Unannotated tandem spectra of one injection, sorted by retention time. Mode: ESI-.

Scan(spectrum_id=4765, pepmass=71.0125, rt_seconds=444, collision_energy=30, peakList=[(53.9469,2),(59.9493,2),(64.3894,2),(67.7998,2),(71.0126,100)])

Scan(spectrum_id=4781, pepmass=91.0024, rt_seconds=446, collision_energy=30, peakList=[(62.7923,91),(70.1629,100)])

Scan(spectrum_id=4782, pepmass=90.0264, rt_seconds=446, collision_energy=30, peakList=[(54.2345,15),(59.0127,33),(59.4717,15),(60.0160,100),(72.0158,23)])

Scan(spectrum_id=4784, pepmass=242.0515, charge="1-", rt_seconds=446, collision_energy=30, peakList=[(61.9870,100),(216.9925,2)])

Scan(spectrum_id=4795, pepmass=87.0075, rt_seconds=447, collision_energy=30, peakList=[(52.8007,4),(59.0123,5),(69.5783,4),(69.6758,3),(72.9920,6),(87.0075,100)])

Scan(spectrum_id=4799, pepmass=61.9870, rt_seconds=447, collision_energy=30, peakList=[(61.9870,100)])

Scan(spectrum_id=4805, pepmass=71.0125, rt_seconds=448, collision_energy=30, peakList=[(57.9308,2),(61.0548,2),(62.0992,2),(71.0125,100)])

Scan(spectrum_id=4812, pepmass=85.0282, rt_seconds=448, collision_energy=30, peakList=[(54.0131,16),(55.0177,100),(57.0333,91),(85.0282,85)])

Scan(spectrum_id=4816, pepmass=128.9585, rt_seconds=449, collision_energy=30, peakList=[(55.0175,19),(57.0333,84),(67.0175,100),(110.9859,22)])

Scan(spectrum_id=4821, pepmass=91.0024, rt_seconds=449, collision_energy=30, peakList=[(52.7255,99),(63.3740,100),(69.0695,89),(71.1279,86),(78.8215,92),(88.0634,82)])

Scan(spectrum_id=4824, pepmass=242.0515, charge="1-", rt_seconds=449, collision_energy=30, peakList=[(61.9870,100),(217.0085,1)])

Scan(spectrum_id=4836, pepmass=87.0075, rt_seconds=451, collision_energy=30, peakList=[(52.8138,6),(72.9919,7),(87.0076,100)])

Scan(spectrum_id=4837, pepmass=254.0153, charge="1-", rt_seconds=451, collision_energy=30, peakList=[(61.9870,100)])

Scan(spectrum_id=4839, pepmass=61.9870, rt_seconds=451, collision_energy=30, peakList=[(61.9870,100)])

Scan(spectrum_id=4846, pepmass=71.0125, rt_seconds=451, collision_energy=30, peakList=[(66.9812,2),(71.0126,100)])

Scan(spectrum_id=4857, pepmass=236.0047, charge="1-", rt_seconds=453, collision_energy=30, peakList=[(61.9871,100),(142.9978,11)])

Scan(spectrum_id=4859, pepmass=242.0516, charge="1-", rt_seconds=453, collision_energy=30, peakList=[(61.9871,100)])

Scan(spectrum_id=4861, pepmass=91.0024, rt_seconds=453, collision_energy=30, peakList=[(51.1270,90),(68.7001,100)])

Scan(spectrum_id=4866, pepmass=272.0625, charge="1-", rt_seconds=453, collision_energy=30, peakList=[(61.9870,100),(218.2487,2),(218.2690,1)])

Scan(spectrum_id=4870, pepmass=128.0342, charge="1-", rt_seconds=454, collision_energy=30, peakList=[(82.0287,3),(128.0343,100)])

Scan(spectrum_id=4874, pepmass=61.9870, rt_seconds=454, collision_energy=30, peakList=[(61.9870,100)])

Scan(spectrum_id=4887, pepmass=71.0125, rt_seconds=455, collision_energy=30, peakList=[(58.6847,3),(60.0103,3),(71.0125,100)])

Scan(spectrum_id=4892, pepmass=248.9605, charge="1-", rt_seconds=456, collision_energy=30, peakList=[(112.9844,100)])

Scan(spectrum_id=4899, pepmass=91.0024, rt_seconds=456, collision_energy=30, peakList=[(51.9009,82),(61.0168,100),(79.8871,69)])

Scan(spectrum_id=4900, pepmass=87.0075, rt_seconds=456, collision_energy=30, peakList=[(55.6527,3),(59.0125,5),(72.9917,12),(87.0075,100)])

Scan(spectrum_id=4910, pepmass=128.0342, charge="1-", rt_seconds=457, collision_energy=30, peakList=[(128.0078,1),(128.0342,100)])

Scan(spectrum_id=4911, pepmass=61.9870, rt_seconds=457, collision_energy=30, peakList=[(61.9870,100)])

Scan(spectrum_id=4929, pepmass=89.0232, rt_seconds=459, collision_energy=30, peakList=[(59.0126,100),(71.0124,36),(89.0233,32)])

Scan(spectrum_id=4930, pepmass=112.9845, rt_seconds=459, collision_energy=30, peakList=[(57.0333,40),(84.0206,9),(85.0283,100),(96.0078,15)])

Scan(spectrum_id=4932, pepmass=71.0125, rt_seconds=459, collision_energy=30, peakList=[(57.4921,4),(71.0126,100)])

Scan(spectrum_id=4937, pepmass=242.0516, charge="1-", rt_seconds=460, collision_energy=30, peakList=[(61.9871,100),(182.0462,3)])

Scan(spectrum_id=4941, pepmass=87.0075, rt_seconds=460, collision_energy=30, peakList=[(59.0125,8),(63.3813,2),(72.9920,12),(87.0075,100)])

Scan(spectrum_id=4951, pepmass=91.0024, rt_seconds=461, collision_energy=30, peakList=[(50.5523,87),(54.0899,86),(58.2375,80),(69.7423,91),(72.9918,100)])

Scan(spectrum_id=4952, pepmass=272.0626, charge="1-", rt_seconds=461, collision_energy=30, peakList=[(61.9870,100)])

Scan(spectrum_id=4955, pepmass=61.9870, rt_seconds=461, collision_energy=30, peakList=[(61.9870,100)])

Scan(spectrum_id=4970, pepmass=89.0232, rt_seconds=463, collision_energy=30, peakList=[(54.5320,4),(56.2864,4),(59.0126,58),(71.0126,39),(73.3303,5),(89.0233,100)])

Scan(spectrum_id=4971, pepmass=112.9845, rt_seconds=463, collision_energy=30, peakList=[(78.9118,8),(84.0205,11),(85.0282,100),(104.8737,8)])

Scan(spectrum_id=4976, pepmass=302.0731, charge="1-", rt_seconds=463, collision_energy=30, peakList=[(61.9870,100),(239.0582,1),(256.8285,1)])

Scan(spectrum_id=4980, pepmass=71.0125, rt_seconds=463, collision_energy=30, peakList=[(50.5795,6),(52.2440,7),(54.7975,8),(58.6424,8),(66.4181,6),(71.0125,100)])

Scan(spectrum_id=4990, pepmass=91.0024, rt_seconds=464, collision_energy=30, peakList=[(90.9647,82),(91.0288,100)])

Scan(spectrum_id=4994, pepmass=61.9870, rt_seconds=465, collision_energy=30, peakList=[(61.9870,100)])

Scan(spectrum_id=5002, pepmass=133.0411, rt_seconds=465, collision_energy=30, peakList=[(71.0125,58),(72.9918,12),(89.0233,7),(115.0026,100)])

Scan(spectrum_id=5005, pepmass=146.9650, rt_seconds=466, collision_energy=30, peakList=[(57.0333,3),(59.0126,7),(61.9870,100),(65.0133,3),(71.0122,3),(83.0040,3),(85.0282,12),(87.0073,4),(103.0391,3),(129.0186,12)])

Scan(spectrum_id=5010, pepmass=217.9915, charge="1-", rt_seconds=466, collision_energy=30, peakList=[(61.9871,1),(71.0125,4),(72.9917,2),(115.0026,21),(133.0132,100),(133.0373,1),(217.9914,1)])

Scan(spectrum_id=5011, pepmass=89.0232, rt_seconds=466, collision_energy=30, peakList=[(57.8940,7),(59.0126,35),(71.0126,11),(83.1099,8),(89.0231,100)])

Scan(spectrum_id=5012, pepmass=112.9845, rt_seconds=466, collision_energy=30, peakList=[(59.6681,47),(67.3897,60),(77.4263,53),(85.0284,100)])

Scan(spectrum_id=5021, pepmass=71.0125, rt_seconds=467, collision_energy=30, peakList=[(63.9991,9),(67.6008,10),(71.0126,100)])

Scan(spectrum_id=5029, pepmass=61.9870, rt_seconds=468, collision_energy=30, peakList=[(61.9870,100)])

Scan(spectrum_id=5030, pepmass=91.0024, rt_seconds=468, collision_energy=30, peakList=[(70.1564,100),(72.2498,92),(75.6838,81)])

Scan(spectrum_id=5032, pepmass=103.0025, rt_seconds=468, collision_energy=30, peakList=[(59.0126,100),(61.4041,10),(70.4992,8),(103.0023,10)])

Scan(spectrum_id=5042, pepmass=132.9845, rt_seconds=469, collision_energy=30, peakList=[(71.0126,60),(72.9918,13),(89.0232,8),(115.0025,100)])

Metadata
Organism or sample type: Arabidopsis thaliana
MS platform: Thermo Q Exactive HF hybrid Orbitrap
Method: HILIC amide, negative mode
Material: plant tissue
Study: Arabidopsis Nit1 knockout metabolomics
Repository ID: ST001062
